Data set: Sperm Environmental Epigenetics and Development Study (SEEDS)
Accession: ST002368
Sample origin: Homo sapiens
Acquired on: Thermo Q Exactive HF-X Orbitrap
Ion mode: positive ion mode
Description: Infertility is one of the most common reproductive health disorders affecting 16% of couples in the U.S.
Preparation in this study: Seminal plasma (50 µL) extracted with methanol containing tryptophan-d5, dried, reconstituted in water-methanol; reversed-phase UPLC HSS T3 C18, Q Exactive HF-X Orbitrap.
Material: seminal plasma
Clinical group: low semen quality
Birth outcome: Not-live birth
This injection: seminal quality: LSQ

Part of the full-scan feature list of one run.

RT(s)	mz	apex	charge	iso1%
28	156.6179	9.8e6	2	18
28	213.2074	9.8e6	1	12
28	138.1259	7.3e6	-	-
28	135.1205	7.0e6	-	-
28	147.1623	6.8e6	-	-
28	123.1205	6.2e6	-	-
28	232.6577	6.2e6	-	-
28	103.1154	6.1e6	-	-
28	190.1312	5.7e6	-	-
28	110.0965	5.2e6	-	-
28	174.6351	4.9e6	-	-
28	158.0813	4.8e6	-	-
28	322.1972	4.5e6	-	-
28	332.2655	4.0e6	-	-
28	174.6284	3.6e6	-	-
28	97.0286	3.5e6	-	-
28	80.0879	3.5e6	-	-
28	155.1544	3.5e6	-	-
28	143.1181	3.3e6	-	-
28	166.1390	3.1e6	-	-
28	259.2492	3.1e6	-	-
28	269.2336	3.1e6	-	-
28	82.0652	3.0e6	-	-
28	169.1700	2.9e6	-	-
28	239.2230	2.9e6	-	-
28	275.2442	2.9e6	-	-
28	221.1497	2.8e6	-	-
28	102.3750	2.7e6	-	-
28	150.1259	2.6e6	-	-
28	101.8564	2.5e6	-	-
28	364.2917	2.3e6	-	-
28	290.2073	2.1e6	-	-
28	138.6073	2.0e6	-	-
28	187.1999	2.0e6	-	-
28	311.2442	1.9e6	-	-
28	175.1443	1.8e6	-	-
28	132.6073	1.6e6	-	-
28	153.1311	1.6e6	-	-
28	143.6101	1.6e6	-	-
28	75.0918	1.5e6	-	-
28	203.9530	1.5e6	-	-
28	100.0758	1.3e6	-	-
28	135.6223	1.2e6	-	-
28	140.0707	1.1e6	-	-
29	70.0652	1.3e7	-	-
29	147.6125	5.1e6	-	-
29	129.1365	4.8e6	-	-
29	146.1621	4.5e6	-	-
29	146.1685	3.9e6	-	-
29	153.1387	2.9e6	-	-
29	129.1206	2.5e6	-	-
29	166.1248	2.1e6	-	-
29	174.4639	2.1e6	-	-
29	283.1805	1.9e6	-	-
29	247.6628	1.8e6	-	-
29	86.0601	1.4e6	-	-
30	168.1165	2.0e6	-	-
30	138.6275	1.3e6	-	-
30	182.1339	1.2e6	-	-
31	114.9877	1.8e7	1	10
31	200.9731	1.7e7	-	-
31	133.9991	1.5e7	1	10
31	232.9993	1.5e7	1	26
31	161.0122	1.4e7	-	-
31	124.9739	1.3e7	-	-
31	198.9401	1.3e7	-	-
31	145.6075	1.3e7	-	-
31	88.9527	1.3e7	-	-
31	242.9141	1.2e7	-	-
31	89.9625	1.2e7	-	-
31	238.8841	1.2e7	-	-
31	147.1123	1.2e7	-	-
31	172.1207	1.1e7	2	13
31	145.0347	9.9e6	-	-
31	260.9247	9.3e6	-	-
31	260.8904	9.1e6	-	-
31	181.1260	8.6e6	-	-
31	328.8978	7.1e6	-	-
31	120.0223	7.0e6	-	-
31	244.9129	6.2e6	-	-
31	249.0456	5.3e6	-	-
31	458.8559	5.1e6	-	-
31	130.0860	5.1e6	-	-
31	158.1233	4.9e6	-	-
31	346.9083	4.8e6	-	-
31	138.1077	4.7e6	-	-
31	121.9843	4.5e6	-	-
31	201.9739	4.4e6	-	-
31	154.6127	4.3e6	-	-
31	163.0452	4.2e6	-	-
31	254.9328	4.1e6	-	-
31	91.0241	4.1e6	-	-
31	248.9768	4.0e6	-	-
31	152.1233	3.9e6	-	-
31	161.1286	3.8e6	-	-
31	176.9708	3.2e6	-	-
31	330.9309	3.2e6	-	-
31	236.6436	2.9e6	-	-
31	211.6522	2.7e6	-	-
31	152.9688	2.7e6	-	-
31	77.0084	2.6e6	-	-
31	181.0021	2.6e6	-	-
31	146.1092	2.6e6	-	-
31	284.9254	2.6e6	-	-
31	147.8179	2.3e6	-	-
31	110.9604	2.3e6	-	-
31	220.9435	2.2e6	-	-
31	134.9581	2.2e6	-	-
31	156.9288	2.2e6	-	-
31	176.9375	2.1e6	-	-
31	116.1127	1.9e6	-	-
31	74.9754	1.9e6	-	-
31	474.8339	1.8e6	-	-
31	215.2229	1.6e6	-	-
31	190.9537	1.5e6	-	-
31	302.9361	1.4e6	-	-
32	308.2179	1.9e7	1	16
32	258.9277	1.6e7	-	-
32	128.9338	1.5e7	1	13
32	258.8916	1.4e7	-	-
32	230.9663	1.4e7	-	-
32	166.9864	1.3e7	-	-
32	142.5897	1.1e7	-	-
32	165.0245	1.0e7	-	-
32	127.1231	9.9e6	-	-
32	251.1601	9.3e6	-	-
32	172.9788	9.0e6	-	-
32	250.9387	6.7e6	-	-
32	344.8755	6.4e6	-	-
32	246.9438	6.4e6	-	-
32	240.8810	5.9e6	-	-
32	172.9424	5.8e6	-	-
32	129.1024	5.8e6	-	-
32	107.9731	5.1e6	-	-
32	174.9757	5.1e6	-	-
32	262.9233	5.1e6	-	-
32	265.0229	4.8e6	-	-
32	167.1285	4.4e6	-	-
32	202.9707	4.1e6	-	-
32	274.9054	4.1e6	-	-
32	186.9580	4.0e6	-	-
32	98.9419	4.0e6	-	-
32	270.9103	3.8e6	-	-
32	256.9298	3.7e6	-	-
32	112.9576	3.4e6	-	-
32	176.9745	3.2e6	-	-
32	154.9318	2.8e6	-	-
32	274.9409	2.8e6	-	-
32	103.9781	2.7e6	-	-
32	275.1712	2.7e6	-	-
32	96.9627	2.4e6	-	-
32	188.9550	2.3e6	-	-
32	162.0762	2.0e6	-	-
32	309.1656	2.0e6	-	-
32	202.1914	1.9e6	-	-
32	231.2180	1.9e6	-	-
32	321.2495	1.9e6	-	-
32	118.9495	1.5e6	-	-
32	221.2230	1.3e6	-	-
33	272.9441	1.1e7	-	-
33	111.0894	2.3e6	-	-
34	122.9246	1.4e7	-	-
34	259.0641	1.3e7	-	-
34	207.0507	1.2e7	-	-
34	177.0612	9.2e6	-	-
34	155.0792	6.8e6	-	-
34	192.0801	5.6e6	-	-
34	168.1473	3.9e6	-	-
34	241.1789	3.8e6	-	-
34	159.9674	3.5e6	-	-
34	83.0216	2.1e6	-	-
34	185.0422	1.1e6	-	-
35	213.2075	4.8e6	-	-
35	237.2049	1.3e6	-	-
36	127.1231	1.1e7	-	-
36	202.0690	6.8e6	-	-
36	171.1493	2.7e6	-	-
37	284.1353	1.1e7	-	-
37	169.0585	9.3e6	-	-
37	76.0394	8.6e6	-	-
37	107.0533	4.2e6	-	-
37	309.1654	3.0e6	-	-
37	112.0375	1.9e6	-	-
38	138.5814	1.1e7	-	-
38	285.1192	6.4e6	-	-
38	88.0394	6.3e6	-	-
38	91.0584	4.8e6	-	-
38	137.0709	4.0e6	-	-
38	130.0476	3.7e6	-	-
38	224.1129	2.4e6	-	-
38	88.0758	2.2e6	-	-
38	81.0448	1.1e6	-	-
39	280.0920	1.6e7	-	-
39	148.0581	8.5e6	-	-
39	184.0735	7.8e6	-	-
39	145.0491	6.6e6	-	-
39	85.0478	5.9e6	-	-
39	338.4968	5.0e6	-	-
39	191.0663	4.7e6	-	-
39	126.0221	4.7e6	-	-
